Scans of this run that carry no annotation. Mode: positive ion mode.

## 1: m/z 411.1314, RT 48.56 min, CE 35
strong (>15%): 393.158; 339.180; 260.976 | weak (<15%): 351.198; 324.993; 205.210; 192.167

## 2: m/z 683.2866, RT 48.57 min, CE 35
strong (>15%): 651.286; 551.203; 550.330; 525.202; 303.131; 302.144; 301.158 | weak (<15%): 665.252; 647.329; 633.263; 615.380; 597.342; 596.708; 549.285; 511.229; 493.270; 467.335; 465.275; 403.308; 288.198; 287.141; 286.187

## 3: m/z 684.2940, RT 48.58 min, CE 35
strong (>15%): 652.356; 651.296; 551.209; 525.241; 303.150; 302.129; 301.165 | weak (<15%): 665.219; 647.267; 633.239; 597.135; 552.162; 550.223; 549.203; 526.251; 511.146; 493.245; 467.336; 403.219; 304.209; 287.173; 286.108

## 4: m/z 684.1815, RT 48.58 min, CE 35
strong (>15%): 651.282; 551.209; 525.235; 303.185; 302.225; 301.158 | weak (<15%): 665.273; 652.261; 647.339; 633.287; 615.316; 607.371; 597.284; 552.183; 550.368; 549.218; 511.116; 493.284; 467.299; 403.320; 287.174; 286.119

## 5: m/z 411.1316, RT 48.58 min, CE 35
strong (>15%): 393.158; 382.271; 311.204; 261.126 | weak (<15%): 365.185; 323.321; 314.313; 271.338; 131.086

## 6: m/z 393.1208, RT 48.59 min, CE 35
strong (>15%): 374.985; 289.090; 271.193 | weak (<15%): 349.182; 331.125; 307.217; 261.165; 253.208; 247.206; 245.112; 243.179; 219.039; 217.163; 203.114

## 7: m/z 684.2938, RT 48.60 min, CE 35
strong (>15%): 651.284; 551.242; 525.266; 303.155; 302.182; 301.167 | weak (<15%): 665.269; 652.411; 647.265; 633.294; 623.332; 615.283; 607.290; 597.153; 552.264; 550.448; 549.229; 511.180; 493.258; 467.300; 403.265; 286.130

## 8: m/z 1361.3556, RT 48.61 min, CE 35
strong (>15%): 1342.990

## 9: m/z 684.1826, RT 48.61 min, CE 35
strong (>15%): 651.282; 551.228; 525.190; 303.156; 302.173; 301.161 | weak (<15%): 665.341; 652.317; 647.248; 633.271; 623.327; 615.265; 607.318; 597.227; 552.192; 550.215; 549.211; 511.129; 493.295; 467.320; 403.236; 286.195

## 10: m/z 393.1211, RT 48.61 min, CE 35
strong (>15%): 375.105; 289.102; 271.030 | weak (<15%): 349.299; 331.253; 307.241; 247.185; 245.127; 243.109; 229.079; 217.102

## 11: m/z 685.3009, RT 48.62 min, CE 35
strong (>15%): 653.296; 652.255; 526.278 | weak (<15%): 666.265; 648.249; 634.393; 616.295; 608.197; 553.289; 552.183; 551.203; 527.363; 525.207; 512.171; 494.268; 493.410; 468.307; 467.285; 304.215; 303.184; 302.179; 301.149

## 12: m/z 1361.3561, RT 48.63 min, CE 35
strong (>15%): 1081.692

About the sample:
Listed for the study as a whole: Petroselinum crispum, blank sample
Acquired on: LTQ-FT (Thermo Fisher Scientific)
Sample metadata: tissue: shoot; cultivar: Paramount; treatment: cultivation shelf grown, 15N labeled; organism: Petroselinum crispum
Study: LC-MS analysis of parsley
